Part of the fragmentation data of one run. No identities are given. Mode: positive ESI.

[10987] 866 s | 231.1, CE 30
mz[52.1]=41 mz[58.5]=38 mz[62.9]=39
mz[62.9]=35 mz[65.4]=42 mz[73.8]=38
mz[81.9]=46 mz[84.6]=38 mz[91.7]=36
mz[97.2]=49 mz[142.7]=52 mz[154.8]=38
mz[171.3]=41 mz[182.1]=46 mz[224.9]=100

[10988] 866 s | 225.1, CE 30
mz[57.3]=69 mz[60.4]=73 mz[60.6]=89
mz[61.8]=71 mz[65.4]=71 mz[65.5]=75
mz[68.2]=100 mz[71.0]=65 mz[71.1]=88
mz[77.5]=69 mz[80.9]=75 mz[83.7]=82
mz[87.9]=75 mz[92.9]=81 mz[107.7]=73
mz[114.4]=73 mz[115.3]=77 mz[143.8]=74
mz[145.8]=98 mz[158.6]=73

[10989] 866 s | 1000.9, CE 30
mz[73.8]=45 mz[74.1]=55 mz[109.2]=47
mz[119.5]=52 mz[136.1]=47 mz[145.7]=47
mz[153.7]=45 mz[179.9]=50 mz[189.0]=48
mz[219.4]=45 mz[239.8]=47 mz[244.6]=49
mz[267.5]=50 mz[283.6]=47 mz[301.5]=91
mz[301.5]=100 mz[330.0]=48 mz[359.6]=50
mz[408.6]=46 mz[574.5]=50 mz[720.9]=49
mz[731.6]=53

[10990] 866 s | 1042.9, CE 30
mz[73.9]=51 mz[74.0]=50 mz[74.4]=44
mz[76.3]=42 mz[77.1]=43 mz[78.6]=45
mz[80.8]=46 mz[87.1]=38 mz[91.1]=41
mz[105.0]=39 mz[108.8]=45 mz[125.0]=41
mz[149.4]=47 mz[194.3]=41 mz[266.8]=49
mz[292.4]=46 mz[301.5]=100 mz[375.7]=44
mz[393.1]=41 mz[472.7]=51 mz[899.1]=54

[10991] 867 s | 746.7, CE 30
mz[58.4]=35 mz[58.7]=31 mz[60.9]=38
mz[63.3]=33 mz[63.4]=50 mz[63.4]=37
mz[63.4]=37 mz[68.7]=36 mz[69.9]=33
mz[71.6]=35 mz[71.6]=33 mz[72.2]=33
mz[74.7]=38 mz[75.7]=34 mz[110.3]=33
mz[133.9]=41 mz[301.5]=100 mz[351.3]=33
mz[424.5]=40 mz[530.5]=37 mz[607.3]=32
mz[609.8]=38

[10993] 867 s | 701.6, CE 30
mz[63.0]=52 mz[65.5]=41 mz[65.5]=41
mz[65.6]=37 mz[68.3]=43 mz[68.6]=40
mz[71.2]=46 mz[74.2]=41 mz[80.2]=38
mz[80.9]=50 mz[81.0]=39 mz[150.5]=45
mz[167.0]=42 mz[190.3]=44 mz[222.6]=62
mz[222.6]=100 mz[294.4]=50 mz[301.5]=72
mz[355.5]=38 mz[500.3]=37 mz[533.8]=42
mz[587.6]=40

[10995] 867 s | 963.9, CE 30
mz[68.2]=42 mz[68.2]=60 mz[71.1]=51
mz[77.3]=44 mz[81.6]=46 mz[84.6]=42
mz[92.8]=38 mz[97.8]=43 mz[100.3]=40
mz[102.3]=44 mz[102.3]=44 mz[113.4]=40
mz[148.7]=45 mz[148.8]=44 mz[150.8]=42
mz[153.9]=51 mz[224.0]=100 mz[224.1]=76
mz[264.2]=45 mz[267.6]=41 mz[370.3]=51
mz[769.6]=45

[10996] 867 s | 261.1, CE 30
mz[51.6]=83 mz[63.1]=86 mz[64.1]=83
mz[65.5]=100 mz[65.6]=99 mz[65.6]=86
mz[71.1]=93 mz[71.1]=71 mz[77.5]=81
mz[79.9]=74 mz[100.4]=93 mz[104.1]=79
mz[118.1]=76 mz[126.4]=87 mz[139.4]=77
mz[152.5]=90

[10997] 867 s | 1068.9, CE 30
mz[77.6]=41 mz[84.3]=42 mz[118.3]=40
mz[133.3]=46 mz[164.3]=48 mz[164.6]=41
mz[169.8]=44 mz[180.2]=41 mz[286.3]=41
mz[301.5]=100 mz[301.5]=78 mz[343.9]=42
mz[531.0]=45 mz[554.9]=48 mz[578.7]=50
mz[883.4]=46 mz[1040.3]=51

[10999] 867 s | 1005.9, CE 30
mz[77.4]=33 mz[78.6]=30 mz[78.8]=32
mz[95.1]=32 mz[99.0]=41 mz[103.0]=31
mz[109.3]=36 mz[114.1]=32 mz[133.9]=37
mz[137.4]=37 mz[301.5]=100 mz[310.6]=36
mz[336.3]=35 mz[350.8]=36 mz[403.7]=33
mz[453.4]=33 mz[475.3]=34 mz[539.4]=41

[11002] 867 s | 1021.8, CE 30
mz[74.1]=52 mz[91.1]=48 mz[97.4]=46
mz[110.4]=43 mz[113.3]=48 mz[115.2]=48
mz[148.7]=46 mz[156.0]=45 mz[161.0]=48
mz[161.1]=42 mz[166.2]=48 mz[215.8]=54
mz[224.9]=100 mz[224.9]=76 mz[301.5]=61
mz[358.3]=49 mz[562.4]=49 mz[655.8]=51
mz[874.7]=53

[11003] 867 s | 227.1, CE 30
mz[59.4]=41 mz[61.3]=39 mz[63.5]=41
mz[68.7]=46 mz[68.8]=40 mz[68.9]=42
mz[71.4]=40 mz[71.7]=43 mz[84.9]=47
mz[85.2]=47 mz[89.4]=49 mz[100.0]=42
mz[102.1]=46 mz[112.5]=45 mz[141.5]=43
mz[167.1]=45 mz[169.9]=39 mz[180.5]=46
mz[195.2]=43 mz[209.3]=47 mz[214.9]=46
mz[224.9]=100

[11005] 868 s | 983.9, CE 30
mz[68.3]=50 mz[74.5]=47 mz[77.1]=43
mz[78.9]=49 mz[79.6]=40 mz[80.9]=50
mz[89.8]=54 mz[92.1]=45 mz[99.2]=48
mz[155.4]=48 mz[168.7]=64 mz[172.2]=43
mz[184.6]=50 mz[196.7]=44 mz[301.5]=60
mz[301.5]=100 mz[314.7]=56 mz[605.4]=53
mz[643.2]=47 mz[849.3]=51 mz[868.5]=60
mz[945.4]=54

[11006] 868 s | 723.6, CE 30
mz[57.0]=34 mz[60.6]=41 mz[63.0]=43
mz[65.6]=33 mz[65.6]=51 mz[68.3]=43
mz[68.3]=46 mz[68.3]=43 mz[71.2]=44
mz[77.4]=49 mz[97.6]=40 mz[199.1]=41
mz[225.4]=100 mz[267.3]=43 mz[278.2]=36
mz[286.0]=41 mz[304.2]=39 mz[335.3]=41
mz[383.7]=44

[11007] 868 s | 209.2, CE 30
mz[54.6]=100 mz[55.0]=85 mz[56.2]=88
mz[60.6]=93 mz[61.1]=89 mz[61.6]=82
mz[62.9]=93 mz[75.7]=88 mz[76.0]=87
mz[78.5]=81 mz[90.4]=90 mz[96.9]=85
mz[98.8]=91 mz[134.5]=87 mz[171.9]=87

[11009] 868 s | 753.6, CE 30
mz[52.7]=32 mz[54.5]=27 mz[59.2]=28
mz[61.0]=36 mz[62.3]=30 mz[71.6]=31
mz[71.7]=28 mz[102.1]=32 mz[108.7]=30
mz[109.8]=30 mz[124.4]=33 mz[151.7]=31
mz[227.3]=29 mz[295.0]=37 mz[301.5]=100
mz[304.3]=37 mz[305.2]=35 mz[345.1]=32
mz[375.9]=33 mz[738.6]=35

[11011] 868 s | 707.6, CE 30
mz[53.3]=22 mz[63.0]=28 mz[63.0]=25
mz[63.0]=30 mz[63.0]=31 mz[65.4]=24
mz[65.5]=30 mz[68.2]=27 mz[68.3]=29
mz[68.3]=34 mz[126.3]=22 mz[131.1]=28
mz[147.5]=23 mz[160.0]=28 mz[195.5]=26
mz[223.0]=100 mz[241.8]=24 mz[292.7]=23
mz[464.3]=26 mz[675.1]=28

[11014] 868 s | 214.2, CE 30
mz[53.0]=97 mz[54.1]=82 mz[55.3]=92
mz[65.5]=99 mz[78.4]=80 mz[80.8]=100
mz[88.5]=92 mz[97.3]=89 mz[116.6]=79
mz[120.7]=89 mz[143.8]=98 mz[158.3]=85
mz[163.6]=87 mz[171.5]=89 mz[186.3]=92

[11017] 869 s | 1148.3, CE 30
mz[81.7]=23 mz[84.1]=20 mz[97.3]=22
mz[105.9]=20 mz[132.3]=23 mz[196.6]=22
mz[203.8]=21 mz[301.5]=100 mz[326.2]=22
mz[421.1]=24 mz[596.1]=25 mz[605.4]=23
mz[661.6]=23 mz[733.9]=28 mz[827.7]=25
mz[1066.2]=30

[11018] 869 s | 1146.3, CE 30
mz[84.4]=41 mz[101.5]=45 mz[113.4]=38
mz[150.5]=45 mz[175.0]=37 mz[224.6]=100
mz[291.6]=38 mz[315.9]=48 mz[487.8]=40
mz[574.5]=42

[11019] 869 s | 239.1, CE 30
mz[55.2]=49 mz[59.6]=51 mz[61.5]=55
mz[62.9]=56 mz[65.1]=54 mz[65.4]=59
mz[65.4]=49 mz[65.4]=62 mz[67.0]=48
mz[68.1]=58 mz[73.0]=52 mz[77.3]=53
mz[80.7]=61 mz[88.5]=53 mz[92.2]=54
mz[105.8]=55 mz[127.5]=51 mz[186.9]=58
mz[225.6]=100 mz[225.6]=64

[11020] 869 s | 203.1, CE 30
mz[53.1]=69 mz[62.8]=75 mz[65.4]=76
mz[65.5]=100 mz[68.0]=92 mz[73.8]=78
mz[88.3]=78 mz[92.7]=77 mz[99.7]=78
mz[105.3]=85 mz[133.5]=77 mz[142.4]=65
mz[167.3]=79

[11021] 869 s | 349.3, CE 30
mz[61.1]=23 mz[66.0]=23 mz[66.1]=27
mz[66.1]=26 mz[68.8]=33 mz[68.8]=22
mz[71.7]=38 mz[78.3]=25 mz[80.7]=23
mz[82.8]=24 mz[91.1]=24 mz[97.0]=23
mz[114.1]=24 mz[186.3]=23 mz[193.4]=25
mz[222.6]=25 mz[222.6]=100 mz[243.9]=24
mz[293.9]=23 mz[301.5]=23 mz[302.0]=27
mz[334.4]=25

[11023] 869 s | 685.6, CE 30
mz[51.4]=22 mz[60.6]=24 mz[65.3]=26
mz[65.5]=32 mz[68.2]=30 mz[71.1]=34
mz[77.4]=26 mz[81.6]=27 mz[91.0]=24
mz[97.3]=26 mz[107.2]=24 mz[148.4]=30
mz[171.3]=26 mz[184.0]=32 mz[247.0]=32
mz[252.0]=28 mz[301.5]=100 mz[499.5]=30

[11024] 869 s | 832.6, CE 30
mz[65.4]=46 mz[65.5]=47 mz[66.2]=47
mz[68.1]=44 mz[70.4]=58 mz[70.9]=48
mz[71.1]=43 mz[80.9]=58 mz[128.7]=51
mz[158.9]=49 mz[190.7]=44 mz[225.2]=66
mz[225.2]=100 mz[235.4]=56 mz[276.2]=67
mz[317.1]=57 mz[355.6]=54 mz[415.9]=53
mz[547.8]=60 mz[587.7]=48 mz[757.3]=47
mz[765.9]=44

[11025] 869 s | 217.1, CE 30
mz[56.6]=87 mz[62.8]=88 mz[62.9]=80
mz[63.4]=77 mz[65.4]=99 mz[65.4]=93
mz[70.2]=93 mz[76.5]=100 mz[77.3]=96
mz[80.8]=92 mz[80.8]=100 mz[81.7]=95
mz[89.3]=85 mz[102.1]=94 mz[102.6]=93
mz[126.5]=88 mz[139.6]=92 mz[146.2]=91

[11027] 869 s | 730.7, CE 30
mz[52.1]=44 mz[56.4]=44 mz[56.6]=46
mz[58.7]=46 mz[67.6]=46 mz[73.8]=43
mz[77.2]=48 mz[98.6]=53 mz[110.0]=48
mz[110.8]=52 mz[115.3]=50 mz[166.1]=45
mz[213.9]=50 mz[301.5]=100 mz[301.5]=74
mz[384.2]=49 mz[395.3]=55 mz[491.7]=50
mz[590.9]=55 mz[596.6]=49

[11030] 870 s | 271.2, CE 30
mz[55.5]=20 mz[62.5]=22 mz[63.2]=23
mz[65.6]=19 mz[65.9]=22 mz[68.4]=21
mz[68.4]=20 mz[69.7]=24 mz[71.2]=24
mz[94.1]=26 mz[97.6]=19 mz[97.9]=19
mz[123.4]=22 mz[140.0]=20 mz[164.3]=21
mz[219.8]=21 mz[222.9]=100

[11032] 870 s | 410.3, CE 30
mz[50.1]=37 mz[62.8]=43 mz[63.0]=44
mz[65.4]=33 mz[65.5]=35 mz[68.2]=33
mz[71.1]=33 mz[74.1]=45 mz[77.3]=36
mz[84.5]=34 mz[84.6]=48 mz[91.4]=34
mz[102.1]=40 mz[123.4]=36 mz[224.8]=100
mz[226.5]=35 mz[247.2]=34 mz[301.5]=43
mz[356.6]=33

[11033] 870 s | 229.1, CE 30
mz[58.8]=43 mz[60.2]=42 mz[61.1]=60
mz[68.7]=47 mz[68.9]=62 mz[69.5]=54
mz[74.8]=55 mz[79.6]=60 mz[98.2]=44
mz[103.6]=46 mz[127.0]=48 mz[152.2]=52
mz[211.0]=49 mz[224.8]=100 mz[224.8]=76

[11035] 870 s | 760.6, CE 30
mz[56.2]=18 mz[60.6]=21 mz[63.0]=23
mz[65.6]=28 mz[65.6]=20 mz[68.3]=24
mz[68.3]=18 mz[74.2]=19 mz[74.9]=20
mz[77.6]=22 mz[78.4]=20 mz[121.6]=18
mz[137.6]=20 mz[178.9]=20 mz[193.3]=20
mz[263.2]=24 mz[301.5]=100 mz[370.1]=22
mz[449.4]=21 mz[623.1]=20

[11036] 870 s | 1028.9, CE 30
mz[72.4]=56 mz[74.1]=51 mz[74.1]=47
mz[74.2]=58 mz[76.2]=51 mz[80.2]=47
mz[80.9]=49 mz[80.9]=50 mz[84.6]=52
mz[104.5]=56 mz[107.7]=45 mz[110.5]=48
mz[123.2]=47 mz[188.9]=53 mz[197.2]=51
mz[224.4]=100 mz[393.4]=49 mz[830.9]=58
mz[953.7]=61

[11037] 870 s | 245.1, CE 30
mz[52.8]=48 mz[58.8]=33 mz[60.5]=35
mz[65.4]=45 mz[65.5]=38 mz[68.0]=46
mz[68.0]=48 mz[68.1]=41 mz[92.7]=38
mz[100.4]=37 mz[102.1]=36 mz[107.6]=37
mz[123.8]=37 mz[150.4]=38 mz[186.1]=36
mz[218.7]=41 mz[223.2]=100 mz[238.4]=45

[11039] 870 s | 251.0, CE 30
mz[58.8]=29 mz[60.6]=32 mz[62.6]=38
mz[63.4]=34 mz[65.9]=32 mz[67.9]=28
mz[68.8]=31 mz[70.4]=31 mz[71.7]=37
mz[71.9]=36 mz[78.0]=27 mz[79.5]=30
mz[96.3]=38 mz[187.7]=31 mz[224.3]=100

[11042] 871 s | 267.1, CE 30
mz[57.1]=49 mz[68.2]=69 mz[68.3]=54
mz[71.2]=64 mz[71.2]=61 mz[76.4]=51
mz[81.0]=54 mz[113.5]=61 mz[140.5]=60
mz[159.9]=58 mz[224.2]=71 mz[224.2]=100
mz[240.2]=61

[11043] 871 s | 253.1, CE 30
mz[62.9]=62 mz[98.5]=52 mz[100.9]=61
mz[105.6]=58 mz[127.6]=58 mz[146.1]=62
mz[149.2]=56 mz[154.7]=52 mz[178.2]=50
mz[194.3]=58 mz[225.3]=100

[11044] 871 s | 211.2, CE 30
mz[58.6]=85 mz[60.2]=84 mz[63.0]=88
mz[65.5]=84 mz[67.6]=91 mz[68.4]=93
mz[99.5]=82 mz[130.8]=86 mz[148.5]=91
mz[157.9]=99 mz[158.4]=87 mz[182.0]=88
mz[201.7]=100

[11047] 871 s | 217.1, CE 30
mz[63.0]=100 mz[63.0]=93 mz[64.1]=69
mz[65.5]=79 mz[65.5]=86 mz[65.9]=68
mz[68.1]=69 mz[68.3]=71 mz[71.1]=69
mz[71.2]=79 mz[74.1]=72 mz[74.2]=82
mz[83.0]=69 mz[86.0]=71 mz[100.0]=74
mz[102.1]=72 mz[103.4]=70 mz[131.4]=77
mz[135.5]=73 mz[148.4]=74

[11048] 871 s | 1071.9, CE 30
mz[78.3]=24 mz[99.2]=22 mz[150.1]=23
mz[189.7]=29 mz[209.4]=29 mz[222.4]=100
mz[301.5]=44 mz[337.5]=26 mz[878.8]=30
mz[935.4]=31 mz[941.4]=34

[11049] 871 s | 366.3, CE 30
mz[50.5]=18 mz[52.0]=20 mz[59.8]=18
mz[63.3]=19 mz[67.2]=21 mz[81.8]=23
mz[88.9]=21 mz[90.4]=20 mz[93.0]=21
mz[119.6]=20 mz[126.1]=21 mz[146.5]=22
mz[161.2]=20 mz[221.7]=100 mz[301.5]=46

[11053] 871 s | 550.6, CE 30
mz[50.5]=47 mz[52.8]=52 mz[60.5]=49
mz[63.3]=52 mz[65.1]=54 mz[71.0]=51
mz[72.4]=49 mz[77.2]=48 mz[90.8]=51
mz[94.1]=47 mz[102.3]=47 mz[106.0]=50
mz[197.7]=72 mz[215.5]=60 mz[235.1]=49
mz[265.6]=53 mz[270.3]=74 mz[284.8]=57
mz[301.5]=100 mz[301.5]=94 mz[444.0]=49
mz[511.6]=56

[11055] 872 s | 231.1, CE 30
mz[54.7]=46 mz[61.1]=40 mz[62.9]=40
mz[65.4]=45 mz[67.5]=43 mz[78.5]=42
mz[84.2]=41 mz[85.9]=47 mz[88.4]=38
mz[115.3]=54 mz[181.0]=43 mz[186.7]=47
mz[189.1]=41 mz[208.5]=48 mz[225.7]=100

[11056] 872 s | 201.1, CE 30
mz[51.8]=90 mz[52.9]=72 mz[54.9]=82
mz[56.5]=77 mz[62.7]=81 mz[62.8]=84
mz[65.3]=86 mz[70.9]=100 mz[95.5]=82
mz[108.9]=87

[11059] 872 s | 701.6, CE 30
mz[68.3]=22 mz[68.3]=24 mz[74.1]=22
mz[74.1]=24 mz[74.5]=24 mz[78.1]=22
mz[78.6]=23 mz[86.4]=22 mz[92.9]=27
mz[120.1]=23 mz[124.2]=23 mz[129.9]=24
mz[133.3]=22 mz[165.9]=22 mz[186.0]=28
mz[190.1]=24 mz[208.3]=25 mz[224.5]=24
mz[246.9]=24 mz[301.5]=100 mz[331.3]=26
mz[397.6]=26

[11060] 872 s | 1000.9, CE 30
mz[72.7]=19 mz[74.3]=22 mz[78.4]=20
mz[84.8]=19 mz[97.1]=23 mz[100.9]=25
mz[112.3]=22 mz[114.6]=23 mz[134.9]=22
mz[145.3]=21 mz[164.4]=22 mz[179.8]=18
mz[194.4]=19 mz[198.6]=23 mz[301.5]=100
mz[421.8]=25 mz[454.9]=22 mz[731.9]=34
mz[892.1]=26 mz[945.4]=24

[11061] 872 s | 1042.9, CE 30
mz[74.1]=36 mz[103.4]=49 mz[107.4]=31
mz[128.8]=32 mz[158.4]=33 mz[168.3]=35
mz[173.9]=31 mz[184.8]=32 mz[224.9]=100
mz[301.0]=33 mz[383.9]=37 mz[598.7]=38
mz[785.7]=36

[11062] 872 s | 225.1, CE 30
mz[52.6]=24 mz[58.3]=32 mz[61.2]=28
mz[62.9]=35 mz[63.2]=31 mz[65.5]=31
mz[68.1]=41 mz[73.8]=29 mz[74.1]=33
mz[84.5]=33 mz[96.3]=30 mz[97.4]=32
mz[102.1]=32 mz[102.2]=31 mz[152.7]=25
mz[153.5]=26 mz[155.7]=29 mz[178.6]=29
mz[179.6]=31 mz[189.2]=30 mz[222.7]=100

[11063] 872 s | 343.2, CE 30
mz[58.2]=30 mz[58.8]=36 mz[61.1]=27
mz[62.9]=34 mz[63.5]=41 mz[66.0]=45
mz[68.8]=35 mz[71.7]=33 mz[78.0]=31
mz[85.4]=36 mz[109.1]=37 mz[114.3]=36
mz[114.4]=32 mz[118.8]=36 mz[122.8]=31
mz[180.4]=35 mz[222.7]=75 mz[222.7]=100
mz[227.8]=36 mz[279.0]=35 mz[329.8]=39

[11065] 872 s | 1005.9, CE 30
mz[81.7]=24 mz[101.1]=22 mz[102.1]=23
mz[114.0]=22 mz[137.9]=21 mz[150.0]=22
mz[159.8]=21 mz[270.3]=22 mz[301.5]=100
mz[400.8]=23 mz[476.1]=21 mz[740.2]=22
mz[915.9]=23

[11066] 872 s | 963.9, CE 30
mz[68.4]=34 mz[68.5]=42 mz[69.7]=31
mz[69.7]=37 mz[72.4]=33 mz[77.6]=36
mz[103.1]=34 mz[134.3]=33 mz[150.3]=32
mz[160.6]=33 mz[163.5]=33 mz[225.7]=37
mz[251.7]=35 mz[254.9]=36 mz[299.5]=32
mz[301.5]=100 mz[301.5]=48 mz[358.7]=36
mz[429.0]=36 mz[565.5]=35 mz[732.4]=43
mz[942.5]=34

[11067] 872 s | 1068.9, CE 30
mz[74.2]=24 mz[74.2]=21 mz[77.6]=21
mz[97.8]=20 mz[126.6]=21 mz[138.9]=20
mz[142.3]=20 mz[185.2]=23 mz[208.4]=22
mz[222.6]=100 mz[232.4]=21 mz[243.4]=21
mz[265.6]=24 mz[279.6]=24 mz[301.5]=41
mz[375.1]=20 mz[393.3]=21 mz[514.5]=25
mz[552.2]=20 mz[581.2]=21 mz[597.9]=25
mz[636.7]=21

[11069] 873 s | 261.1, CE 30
mz[53.7]=56 mz[59.5]=50 mz[63.5]=63
mz[63.5]=49 mz[66.1]=54 mz[67.9]=53
mz[68.8]=68 mz[69.8]=53 mz[81.7]=57
mz[111.0]=54 mz[114.9]=53 mz[171.0]=51
mz[175.2]=56 mz[191.6]=55 mz[224.0]=100
mz[250.8]=54

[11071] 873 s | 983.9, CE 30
mz[68.5]=22 mz[69.1]=21 mz[71.3]=22
mz[71.3]=26 mz[78.7]=22 mz[90.5]=19
mz[92.4]=20 mz[111.5]=20 mz[120.2]=19
mz[172.8]=21 mz[283.5]=19 mz[301.5]=100
mz[305.2]=20 mz[381.2]=20 mz[394.8]=21
mz[499.4]=26 mz[526.9]=22 mz[539.9]=23
mz[627.9]=21

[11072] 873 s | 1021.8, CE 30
mz[73.8]=23 mz[74.5]=23 mz[77.6]=19
mz[80.7]=20 mz[89.0]=21 mz[132.2]=23
mz[139.7]=19 mz[155.1]=23 mz[160.3]=20
mz[163.5]=20 mz[179.0]=22 mz[185.0]=22
mz[193.6]=23 mz[201.3]=20 mz[219.0]=23
mz[221.1]=56 mz[221.1]=100 mz[254.1]=24
mz[261.7]=21 mz[301.5]=45 mz[663.3]=21
mz[798.3]=27

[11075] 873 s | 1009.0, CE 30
mz[87.1]=21 mz[92.0]=21 mz[99.1]=21
mz[104.2]=21 mz[106.8]=25 mz[108.5]=25
mz[112.9]=21 mz[114.4]=22 mz[142.3]=21
mz[193.1]=20 mz[193.1]=25 mz[243.0]=25
mz[247.6]=23 mz[253.2]=25 mz[268.5]=23
mz[289.7]=23 mz[296.2]=21 mz[301.5]=100
mz[464.8]=20 mz[645.0]=22

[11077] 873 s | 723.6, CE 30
mz[53.4]=56 mz[63.0]=68 mz[64.0]=59
mz[65.6]=71 mz[66.9]=60 mz[68.3]=84
mz[68.3]=63 mz[71.1]=54 mz[71.2]=56
mz[73.8]=57 mz[74.0]=55 mz[77.4]=64
mz[77.5]=64 mz[102.1]=61 mz[102.4]=56
mz[135.6]=65 mz[202.9]=70 mz[271.3]=58
mz[301.5]=100 mz[389.0]=66 mz[415.2]=56
mz[677.8]=67

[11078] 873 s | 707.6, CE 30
mz[51.4]=52 mz[57.5]=63 mz[64.4]=53
mz[64.9]=68 mz[65.4]=55 mz[71.0]=66
mz[74.2]=70 mz[108.2]=58 mz[123.2]=62
mz[177.1]=55 mz[182.3]=58 mz[191.8]=58
mz[225.4]=100 mz[225.4]=69 mz[301.5]=73
mz[553.1]=80

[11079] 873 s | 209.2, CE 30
mz[50.8]=80 mz[60.5]=80 mz[61.9]=92
mz[62.8]=77 mz[62.9]=86 mz[62.9]=98
mz[65.3]=87 mz[65.4]=94 mz[66.8]=90
mz[68.2]=85 mz[71.1]=100 mz[74.7]=85
mz[76.8]=84 mz[107.7]=98 mz[126.0]=86
mz[160.8]=95

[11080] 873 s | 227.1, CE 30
mz[57.4]=80 mz[62.7]=75 mz[62.8]=71
mz[62.8]=84 mz[62.8]=100 mz[62.8]=84
mz[65.3]=76 mz[65.4]=74 mz[66.2]=71
mz[73.0]=78 mz[74.0]=75 mz[81.6]=89
mz[84.4]=98 mz[85.4]=70 mz[100.3]=78
mz[123.0]=84 mz[214.7]=79

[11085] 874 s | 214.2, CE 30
mz[65.3]=79 mz[66.9]=75 mz[68.1]=94
mz[75.0]=88 mz[87.2]=100 mz[88.1]=84
mz[91.1]=82 mz[105.2]=83 mz[106.1]=79
mz[107.4]=83 mz[113.9]=87 mz[138.8]=90
mz[163.2]=86 mz[172.4]=96 mz[177.0]=97

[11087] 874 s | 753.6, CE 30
mz[59.1]=29 mz[63.4]=30 mz[63.7]=31
mz[68.7]=35 mz[71.6]=29 mz[75.4]=30
mz[77.7]=31 mz[125.6]=29 mz[127.1]=28
mz[128.6]=30 mz[143.9]=31 mz[301.5]=100
mz[301.5]=44 mz[320.6]=33 mz[356.0]=31
mz[360.7]=32 mz[479.5]=32 mz[631.3]=28

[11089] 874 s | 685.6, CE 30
mz[54.2]=38 mz[59.0]=35 mz[60.5]=34
mz[62.9]=35 mz[65.4]=35 mz[65.5]=38
mz[68.2]=36 mz[68.3]=43 mz[74.0]=39
mz[91.9]=37 mz[102.1]=40 mz[105.1]=36
mz[107.3]=40 mz[107.7]=40 mz[146.4]=37
mz[157.3]=43 mz[197.5]=39 mz[224.5]=41
mz[224.6]=100 mz[250.9]=37 mz[252.2]=35
mz[306.7]=35

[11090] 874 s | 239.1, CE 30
mz[55.9]=38 mz[56.2]=36 mz[62.9]=51
mz[65.4]=53 mz[65.4]=38 mz[66.1]=37
mz[71.1]=39 mz[71.1]=43 mz[73.8]=42
mz[75.9]=44 mz[80.8]=43 mz[92.7]=49
mz[92.8]=56 mz[110.9]=46 mz[116.0]=39
mz[125.9]=40 mz[132.1]=38 mz[220.4]=43
mz[225.6]=100

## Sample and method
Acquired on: Thermo Q Exactive HF-X Orbitrap
Method: reversed phase C30, polarity switching
Run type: pooled QC
Run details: sample source: Plasma VLDL Fraction; chromatography: Reversed phase; Thermo Accucore C30 (150 x 2.1 mm, 2.6 µm); sec fraction: QC Pool
Title: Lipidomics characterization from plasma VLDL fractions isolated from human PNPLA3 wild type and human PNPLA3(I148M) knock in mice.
